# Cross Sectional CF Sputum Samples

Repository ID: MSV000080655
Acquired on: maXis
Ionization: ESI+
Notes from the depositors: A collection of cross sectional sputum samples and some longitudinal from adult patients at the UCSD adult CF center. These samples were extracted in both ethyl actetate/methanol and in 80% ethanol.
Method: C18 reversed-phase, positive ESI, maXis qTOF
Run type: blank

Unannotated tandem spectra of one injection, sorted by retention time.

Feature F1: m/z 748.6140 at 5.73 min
# MZ	intensity
70.9350	0.12
136.9794	0.13
138.1128	0.12
168.0142	0.11
184.0493	1.00
185.0516	0.20
194.0476	0.10
226.0338	0.10
256.8005	0.11
331.8853	0.12
352.0625	0.11
365.1707	0.11
372.9501	0.11
390.9688	0.10
435.0797	0.15
465.2672	0.11
523.5903	0.11
535.0425	0.11
577.5091	0.10
663.1942	0.12
746.6190	0.10
748.6141	0.17

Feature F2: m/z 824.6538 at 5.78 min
# MZ	intensity
61.9594	0.06
63.9145	0.06
105.0719	0.08
124.9742	0.08
133.9894	0.06
180.1105	0.09
184.0511	1.00
185.0532	0.17
196.0804	0.07
249.9245	0.06
274.0756	0.09
329.2326	0.07
339.7913	0.07
449.2591	0.07
451.9176	0.06
592.8643	0.06
635.8934	0.07
667.0349	0.06
669.8719	0.06
762.5300	0.06
763.5578	0.07
824.6506	0.19

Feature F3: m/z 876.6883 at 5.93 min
# MZ	intensity
92.0184	0.08
99.9304	0.08
111.0349	0.08
176.0803	0.08
184.0503	1.00
184.0814	0.08
186.0586	0.06
230.1327	0.08
232.9978	0.06
257.0943	0.07
340.2719	0.06
460.3799	0.06
463.1951	0.07
603.5325	0.11
605.5312	0.07
613.5754	0.07
629.5585	0.07
736.4578	0.07
810.5889	0.08
823.6414	0.10
874.6579	0.07
876.6836	0.16

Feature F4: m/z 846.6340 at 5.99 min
# MZ	intensity
99.0733	0.12
102.9626	0.15
131.0345	0.13
146.9545	0.13
176.0406	0.10
177.0471	0.12
184.0501	1.00
185.0509	0.09
236.2194	0.09
273.1219	0.14
310.8404	0.10
365.3041	0.10
423.9687	0.09
429.0760	0.11
488.4739	0.09
505.3125	0.11
529.2559	0.11
584.2798	0.09
590.5385	0.11
641.5909	0.09
664.5934	0.12
785.5553	0.10

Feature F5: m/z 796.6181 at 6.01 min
# MZ	intensity
85.0640	0.04
89.9055	0.04
142.8118	0.05
146.9576	0.06
169.0134	0.04
184.0508	1.00
194.9809	0.07
219.1537	0.15
339.2711	0.06
341.2973	0.05
364.9055	0.05
431.8315	0.04
605.5373	0.05
606.5394	0.04
608.5679	0.04
613.5567	0.05
735.5200	0.05
737.5432	0.07
738.5449	0.11
791.5104	0.04
794.6028	0.04
796.6221	0.11

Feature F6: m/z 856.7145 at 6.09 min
# MZ	intensity
86.0574	0.08
134.9717	0.07
163.9977	0.08
164.9718	0.07
168.0119	0.08
174.8740	0.08
184.0503	1.00
185.0506	0.22
186.0587	0.08
196.0277	0.10
282.9941	0.12
314.7680	0.08
339.9418	0.07
415.1694	0.08
479.7482	0.08
502.7866	0.07
577.5914	0.08
738.5215	0.08
796.6215	0.20
835.8264	0.07
852.6755	0.07
854.6894	0.08

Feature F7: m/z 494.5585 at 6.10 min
# MZ	intensity
85.0658	0.04
162.0251	0.04
193.0902	0.05
216.8981	0.04
230.9747	0.06
242.2681	0.13
243.2747	0.05
244.8494	0.04
253.1469	0.06
256.2564	0.04
269.0140	0.04
270.2676	0.04
270.2981	0.06
297.1941	0.05
335.0658	0.05
346.2937	0.04
350.2560	0.05
357.1128	0.04
407.8015	0.05
466.4991	0.05
467.8011	0.06
494.5592	1.00

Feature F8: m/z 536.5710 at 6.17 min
# MZ	intensity
126.0012	0.15
134.9810	0.11
168.9953	0.12
176.0381	0.17
187.1694	0.15
206.8798	0.12
231.0566	0.11
264.2494	0.34
267.0062	0.14
281.2744	0.14
282.2575	0.19
282.2906	0.17
283.2685	0.22
283.7807	0.15
284.2869	0.26
285.2846	0.14
307.1050	0.14
326.1955	0.15
337.1035	0.16
431.8522	0.15
509.3068	0.19
536.5694	1.00

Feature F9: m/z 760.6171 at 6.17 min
# MZ	intensity
124.9032	0.11
124.9730	0.11
140.0382	0.10
161.1054	0.11
175.1081	0.12
184.0508	1.00
185.0510	0.09
217.0652	0.12
270.9514	0.09
288.9988	0.11
300.0527	0.10
338.2652	0.17
339.2818	0.27
340.2849	0.11
341.3037	0.13
342.3249	0.10
362.9146	0.10
501.0988	0.10
520.4983	0.10
591.5235	0.14
617.5772	0.17
685.0533	0.11

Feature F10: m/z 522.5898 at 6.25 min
# MZ	intensity
101.8578	0.06
103.9700	0.05
106.9329	0.05
107.0522	0.05
111.0474	0.04
133.0566	0.06
134.9810	0.05
139.0938	0.06
140.0334	0.05
146.9834	0.06
150.9853	0.05
181.1019	0.06
239.8881	0.05
250.1278	0.05
270.3037	0.13
271.3048	0.06
308.1823	0.06
353.8595	0.06
395.2934	0.05
493.2130	0.05
520.5796	0.11
522.5905	1.00

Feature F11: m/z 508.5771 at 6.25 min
# MZ	intensity
60.0560	0.13
88.0409	0.08
171.0875	0.10
171.1681	0.13
212.0590	0.12
253.1217	0.08
254.2331	0.08
256.2341	0.09
282.3122	0.08
284.2903	0.12
286.2878	0.11
286.9542	0.10
293.9779	0.10
299.0134	0.12
299.2954	0.09
372.2408	0.11
410.1817	0.08
414.0358	0.11
433.4812	0.12
506.3901	0.10
506.5154	0.08
508.5746	1.00

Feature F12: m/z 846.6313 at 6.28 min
# MZ	intensity
115.0433	0.09
146.0041	0.08
171.0747	0.09
184.0518	1.00
184.8646	0.09
278.2088	0.09
301.1628	0.09
373.9961	0.08
462.1177	0.08
469.0753	0.08
508.5267	0.09
564.4572	0.08
581.1661	0.08
633.8958	0.09
748.2928	0.11
774.6279	0.09
777.5020	0.08
787.5608	0.12
789.5704	0.09
797.6241	0.08
817.2701	0.10
846.6299	0.21

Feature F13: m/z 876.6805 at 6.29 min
# MZ	intensity
86.0616	0.08
124.0889	0.06
163.8628	0.07
176.0486	0.07
184.0504	1.00
184.1057	0.07
185.0506	0.15
206.1055	0.06
213.1027	0.09
216.9012	0.06
604.5299	0.07
671.6413	0.06
689.5825	0.10
776.5983	0.06
782.5983	0.06
791.5773	0.06
808.5751	0.07
813.5774	0.06
815.5867	0.07
817.5537	0.06
822.6307	0.08
876.6781	0.11

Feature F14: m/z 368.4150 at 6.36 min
# MZ	intensity
66.9568	0.11
97.9915	0.09
117.8540	0.08
122.0746	0.09
151.9003	0.06
156.1097	0.10
184.8723	0.08
196.9861	0.07
203.1077	0.08
256.3134	0.09
259.1476	0.09
273.1644	0.08
284.2794	0.09
296.2760	0.05
311.0153	0.04
324.3161	0.05
325.3337	0.06
326.3277	0.08
334.4072	0.12
355.1204	0.04
357.0336	0.11
368.4141	1.00

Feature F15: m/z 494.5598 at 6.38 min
# MZ	intensity
83.0455	0.02
89.0232	0.01
98.9526	0.01
101.0246	0.02
135.0548	0.02
176.0431	0.01
221.1200	0.01
225.0904	0.01
230.9716	0.01
242.2636	0.03
254.2710	0.02
257.2469	0.01
267.8348	0.01
270.2973	0.03
306.1750	0.02
325.2765	0.01
325.3267	0.01
366.3381	0.01
465.5419	0.01
469.7722	0.01
492.3123	0.01
494.5601	1.00

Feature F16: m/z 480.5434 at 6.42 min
# MZ	intensity
113.0873	0.06
116.0736	0.06
126.0458	0.06
189.0893	0.07
211.0731	0.08
216.7695	0.07
221.9608	0.06
228.2479	0.09
229.2078	0.06
242.8225	0.07
256.2487	0.09
257.2537	0.07
270.8369	0.07
338.0971	0.08
339.2678	0.06
340.3452	0.06
365.0955	0.07
390.1996	0.07
463.2251	0.06
473.0792	0.06
478.5317	0.07
480.5449	1.00

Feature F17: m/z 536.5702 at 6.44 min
# MZ	intensity
167.8136	0.07
256.2789	0.09
264.2521	0.07
265.2678	0.08
268.2747	0.09
282.2667	0.26
282.3012	0.07
283.2636	0.08
284.2766	0.08
284.3269	0.07
284.9944	0.10
285.2823	0.07
299.0571	0.12
299.2921	0.07
342.2109	0.07
344.9636	0.07
355.9833	0.11
394.1601	0.10
400.2816	0.06
520.5845	0.07
523.3095	0.07
536.5742	1.00

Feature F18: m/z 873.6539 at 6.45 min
# MZ	intensity
68.9854	0.07
124.9788	0.06
166.0693	0.06
184.0508	1.00
185.0462	0.08
189.0647	0.07
198.0707	0.08
226.0164	0.06
228.2246	0.07
247.1478	0.07
251.0732	0.07
291.3152	0.07
324.8863	0.07
453.5085	0.06
495.5587	0.07
688.6013	0.08
693.7596	0.08
695.6144	0.06
746.4991	0.07
813.5786	0.12
813.6232	0.10
814.5901	0.07

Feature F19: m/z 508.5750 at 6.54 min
# MZ	intensity
85.0622	0.07
88.0353	0.05
116.0799	0.06
135.0896	0.04
144.1050	0.05
184.8618	0.06
191.0821	0.05
210.0748	0.05
229.1234	0.05
242.2929	0.06
256.2509	0.10
256.2746	0.05
270.3027	0.07
271.3082	0.06
321.2379	0.05
349.3268	0.06
366.2549	0.06
377.2516	0.05
386.2043	0.05
498.1038	0.05
506.5454	0.05
508.5745	1.00

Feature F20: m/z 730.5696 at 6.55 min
# MZ	intensity
123.0875	0.19
135.0850	0.15
161.0700	0.16
162.9935	0.16
177.0869	0.29
184.0515	1.00
185.0538	0.15
221.1165	0.24
265.2376	0.22
288.1173	0.15
307.3105	0.16
311.2453	0.16
339.2785	0.99
339.3213	0.17
340.2834	0.37
376.4141	0.14
392.2920	0.27
466.3360	0.15
467.3286	0.18
544.5081	0.15
589.5556	0.19
591.5688	0.52

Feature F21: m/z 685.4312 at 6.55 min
# MZ	intensity
179.0901	0.21
190.0857	0.18
205.0935	0.23
215.0546	0.18
223.0818	0.21
233.0663	0.28
234.0580	0.24
251.0736	0.85
253.0775	0.21
269.0875	0.88
270.0894	0.27
308.1339	0.33
325.1574	0.33
329.2040	0.21
383.3615	0.20
384.2299	0.21
495.3391	0.20
496.2598	0.19
571.3877	0.19
589.8337	0.20
643.2842	0.21
685.4340	1.00

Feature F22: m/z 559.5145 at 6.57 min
# MZ	intensity
111.0475	0.14
133.9574	0.09
151.0955	0.12
169.1738	0.09
206.0943	0.10
211.0328	0.12
227.0848	0.10
228.8709	0.11
238.0751	0.11
241.2020	0.11
242.8350	0.09
254.2303	0.09
312.7610	0.08
348.3358	0.10
353.3404	0.14
372.1569	0.09
400.0472	0.11
413.2883	0.09
443.2336	0.09
487.5525	0.10
501.3261	0.08
559.5114	1.00

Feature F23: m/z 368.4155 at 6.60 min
# MZ	intensity
95.0495	0.13
121.0620	0.13
135.0851	0.06
135.1775	0.05
147.0868	0.09
162.1089	0.10
174.0941	0.12
215.1597	0.10
216.1641	0.09
219.1000	0.15
229.1687	0.08
265.1319	0.07
324.3169	0.13
366.2208	0.10
368.4153	1.00

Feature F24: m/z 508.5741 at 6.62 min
# MZ	intensity
80.9083	0.05
82.9061	0.04
85.0685	0.05
117.0761	0.06
161.1054	0.05
196.8441	0.04
200.1776	0.04
206.1141	0.04
242.2651	0.04
256.2806	0.08
268.2485	0.04
269.2361	0.04
285.2796	0.04
286.0928	0.06
306.9099	0.04
341.0643	0.04
343.2082	0.04
365.1638	0.04
477.4432	0.04
505.3261	0.07
506.3411	0.04
508.5723	1.00

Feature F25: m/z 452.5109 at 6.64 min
# MZ	intensity
115.0432	0.15
122.9089	0.10
151.9790	0.13
174.9950	0.16
181.0993	0.16
182.1362	0.10
221.1677	0.14
228.2456	0.11
231.0838	0.10
239.1344	0.12
247.1103	0.10
256.2470	0.16
284.2874	0.13
285.2763	0.11
309.1151	0.13
347.9831	0.11
360.3099	0.12
363.7141	0.12
404.1649	0.12
436.1137	0.14
450.1069	0.13
452.5105	1.00

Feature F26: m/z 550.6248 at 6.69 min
# MZ	intensity
57.9901	0.14
107.0170	0.16
117.0676	0.12
121.0336	0.13
125.0388	0.12
147.9445	0.15
153.0349	0.15
185.0485	0.13
216.9013	0.17
223.0366	0.14
281.2779	0.12
283.0846	0.12
284.2968	0.14
296.3212	0.14
298.3437	0.13
313.1671	0.47
313.2358	0.22
325.8044	0.17
367.2716	0.13
376.6728	0.15
494.5703	0.19
550.6225	1.00

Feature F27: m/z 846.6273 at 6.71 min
# MZ	intensity
47.9019	0.07
86.0560	0.07
104.0776	0.06
125.0376	0.11
146.9573	0.06
181.0726	0.06
184.0510	1.00
185.0521	0.06
242.8391	0.06
399.7886	0.06
433.2195	0.07
605.5608	0.06
641.5993	0.11
664.3379	0.06
734.4786	0.06
788.5578	0.07
789.5707	0.10
790.5855	0.10
791.5812	0.06
826.6453	0.06
842.6486	0.06
846.6224	0.08

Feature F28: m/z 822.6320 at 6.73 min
# MZ	intensity
86.0598	0.06
146.9579	0.06
175.1001	0.04
176.0908	0.04
184.0501	1.00
185.0516	0.05
252.1895	0.03
361.2537	0.03
537.5569	0.03
592.5306	0.03
617.5852	0.04
639.5597	0.07
641.5682	0.05
659.5961	0.03
763.5647	0.13
763.6910	0.04
764.5584	0.07
765.5723	0.04
810.6055	0.03
819.5120	0.03
820.6230	0.05
822.6364	0.24

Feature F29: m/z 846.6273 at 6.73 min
# MZ	intensity
86.0585	0.10
146.9537	0.21
146.9701	0.07
183.8251	0.08
184.0509	1.00
203.1590	0.08
237.0972	0.09
279.0714	0.07
359.1295	0.08
359.2576	0.07
429.0844	0.08
494.5603	0.10
496.5653	0.08
530.2764	0.07
641.5653	0.08
733.4880	0.09
787.5610	0.21
789.5907	0.08
791.5970	0.12
843.5943	0.09
844.6197	0.07
846.6299	0.31

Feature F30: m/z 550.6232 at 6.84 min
# MZ	intensity
87.9383	0.09
147.9826	0.12
149.1101	0.11
155.1154	0.12
163.0240	0.10
177.0446	0.12
192.9915	0.10
270.2961	0.09
282.2656	0.10
284.2799	0.13
298.3311	0.14
299.0514	0.11
311.3000	0.10
314.2780	0.09
343.2193	0.11
429.0805	0.10
461.5237	0.09
464.5095	0.12
494.3221	0.11
534.5499	0.13
548.3873	0.10
550.6230	1.00

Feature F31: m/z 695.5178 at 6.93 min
# MZ	intensity
99.0833	0.06
129.0730	0.06
165.0306	0.06
184.8753	0.06
194.0756	0.06
205.0052	0.06
208.8662	0.06
217.1794	0.06
229.1006	0.06
235.2214	0.07
249.1270	0.07
256.1157	0.13
257.1106	0.07
274.1270	0.08
292.1409	0.18
302.1257	0.14
320.1358	1.00
321.1396	0.13
338.1480	0.16
376.2038	0.12
394.2154	0.07
564.4332	0.06

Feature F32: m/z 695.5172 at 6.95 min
# MZ	intensity
56.9450	0.09
86.0573	0.07
123.0169	0.08
177.0841	0.07
201.1096	0.07
230.1356	0.12
256.1140	0.22
274.1251	0.12
284.1108	0.12
292.1389	0.18
302.1248	0.13
311.2797	0.11
320.1378	1.00
321.1390	0.22
341.1853	0.08
376.1991	0.15
394.2058	0.15
495.3343	0.07
500.4799	0.07
531.8613	0.07
577.3474	0.08
693.6071	0.07

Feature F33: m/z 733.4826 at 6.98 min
# MZ	intensity
87.0082	0.16
117.0566	0.16
149.1025	0.16
184.0491	0.49
223.0429	0.15
280.0750	0.27
339.2762	0.54
392.2843	0.22
421.2261	0.16
433.2738	0.16
561.3391	0.27
575.4236	0.18
589.5453	0.24
591.5641	0.16
617.4144	0.18
617.5139	0.17
621.3535	0.16
668.5250	0.16
673.4682	0.17
676.4852	0.23
730.5258	0.17
733.4761	1.00

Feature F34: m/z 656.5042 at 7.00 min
# MZ	intensity
69.9834	0.08
109.0767	0.08
124.0590	0.08
133.0359	0.08
161.0296	0.10
189.0316	0.25
195.0461	0.09
197.0576	0.12
207.0451	0.24
209.0472	0.08
225.0574	1.00
226.0574	0.33
227.0626	0.08
243.0693	0.23
244.0709	0.07
264.1164	0.09
355.2052	0.11
424.3167	0.07
433.4024	0.08
467.3283	0.09
519.3600	0.15
601.4481	0.08

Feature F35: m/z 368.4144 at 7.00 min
# MZ	intensity
77.9939	0.11
88.0371	0.09
172.1437	0.09
195.0628	0.08
200.1043	0.08
238.0747	0.06
240.8651	0.05
249.9622	0.08
256.2532	0.05
257.2474	0.05
268.2581	0.07
274.7210	0.08
309.7827	0.07
311.1138	0.07
324.3129	0.07
331.1581	0.05
354.1998	0.05
359.8682	0.04
361.7487	0.11
366.2280	0.07
368.4148	1.00

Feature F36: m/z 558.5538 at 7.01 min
# MZ	intensity
121.0356	0.63
121.0706	0.52
125.0365	0.62
140.0357	0.57
177.0841	0.47
237.1247	0.67
261.0556	0.57
265.2287	0.51
305.2055	0.70
350.0552	0.52
353.3473	0.45
357.2557	0.54
362.4031	0.66
368.1785	0.48
407.2919	0.55
443.7227	0.47
452.0651	0.46
473.4594	0.47
502.3807	0.50
542.9258	0.58
555.4247	0.58
558.5490	1.00

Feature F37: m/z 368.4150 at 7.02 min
# MZ	intensity
88.0390	0.10
88.9670	0.09
102.0567	0.07
130.0916	0.08
172.1451	0.07
177.0499	0.09
186.1616	0.09
197.1064	0.08
210.1094	0.11
213.0853	0.08
218.0153	0.06
225.0997	0.06
243.1881	0.07
258.1249	0.08
281.2744	0.08
282.1219	0.08
282.2990	0.07
312.1458	0.09
324.3127	0.08
325.3128	0.08
341.1378	0.07
368.4147	1.00

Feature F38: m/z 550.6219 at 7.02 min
# MZ	intensity
87.0065	0.06
111.0831	0.05
127.1174	0.05
168.0197	0.05
181.0217	0.06
228.1134	0.06
256.2523	0.05
266.9834	0.06
267.1459	0.05
270.2973	0.05
282.3023	0.09
298.3281	0.12
299.0479	0.05
299.2715	0.05
301.2247	0.05
309.1185	0.05
495.5764	0.06
504.3302	0.06
506.5111	0.05
548.4629	0.09
548.5679	0.06
550.6218	1.00

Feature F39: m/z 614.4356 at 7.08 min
# MZ	intensity
93.0303	0.05
111.0833	0.06
136.0527	0.05
137.1100	0.06
148.0557	0.05
175.0818	0.05
181.0618	0.05
193.8154	0.06
205.1205	0.05
249.0705	0.06
267.1133	0.06
294.1280	0.05
316.0991	0.05
336.9100	0.06
345.3181	0.05
391.1879	0.06
391.2801	0.06
451.1449	0.05
502.3085	0.27
503.3123	0.15
521.2131	0.05
614.4379	1.00

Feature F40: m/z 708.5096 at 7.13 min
# MZ	intensity
121.0707	0.11
139.1174	0.10
176.0408	0.11
184.0548	0.16
185.0647	0.10
227.1147	0.11
335.2300	0.11
341.2003	0.10
363.1629	0.10
441.1975	0.10
495.2623	0.67
496.2679	0.19
551.3217	1.00
552.3232	0.34
555.1115	0.11
592.3375	0.11
607.3874	0.66
608.3963	0.24
643.5234	0.17
663.4580	0.46
664.4484	0.43
706.5182	0.11

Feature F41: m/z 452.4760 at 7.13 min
# MZ	intensity
88.0391	0.10
124.0602	0.10
138.8831	0.10
150.9879	0.09
191.0437	0.10
195.0408	0.12
200.1813	0.29
201.1811	0.13
205.1021	0.11
228.2138	0.18
241.0969	0.11
254.2746	0.09
270.2745	0.12
283.2418	0.11
318.0711	0.10
322.2508	0.11
329.1537	0.10
341.3509	0.15
342.2845	0.24
361.2577	0.09
431.1833	0.11
452.4738	1.00

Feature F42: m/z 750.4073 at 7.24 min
# MZ	intensity
86.0590	0.06
182.0640	0.05
184.0505	0.16
246.1409	0.05
253.0485	0.09
261.0690	0.05
320.1371	0.08
390.2982	0.05
410.8390	0.05
551.3148	0.05
575.3823	0.05
607.3884	0.06
663.4564	0.05
685.4392	0.07
709.3779	1.00
709.4579	0.06
710.3824	0.70
711.3798	0.56
711.4860	0.05
712.3824	0.20
713.3857	0.07
747.4944	0.10

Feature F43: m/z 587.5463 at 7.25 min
# MZ	intensity
92.0109	0.08
95.0476	0.09
117.0634	0.07
133.0568	0.11
150.9077	0.09
151.0467	0.07
164.0820	0.06
185.0676	0.08
273.0568	0.07
283.2455	0.09
311.3004	0.08
318.1671	0.09
403.3065	0.07
414.1539	0.06
421.3579	0.06
462.9347	0.06
474.3085	0.07
512.1288	0.07
527.0366	0.07
585.4348	0.09
585.4974	0.09
587.5457	1.00

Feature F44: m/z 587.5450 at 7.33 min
# MZ	intensity
119.9816	0.11
133.9576	0.08
155.1107	0.09
158.9402	0.07
173.9921	0.08
196.8390	0.11
207.2264	0.07
233.2624	0.07
254.8870	0.10
294.8929	0.10
312.2800	0.10
313.2574	0.08
364.9481	0.09
370.8817	0.09
371.2299	0.10
383.0004	0.08
399.2728	0.09
451.2177	0.08
466.5264	0.09
478.3961	0.08
585.4668	0.15
587.5479	1.00

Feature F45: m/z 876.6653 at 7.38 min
# MZ	intensity
86.0605	0.05
109.0659	0.06
146.0833	0.05
164.0638	0.05
184.0471	1.00
185.0488	0.13
186.0536	0.06
213.0908	0.16
214.0697	0.05
214.0956	0.09
215.0948	0.08
217.0802	0.11
226.9252	0.13
254.8540	0.05
305.0757	0.06
337.0906	0.07
464.8490	0.05
582.8109	0.05
814.5725	0.07
817.6010	0.06
874.6481	0.06
876.6659	0.16
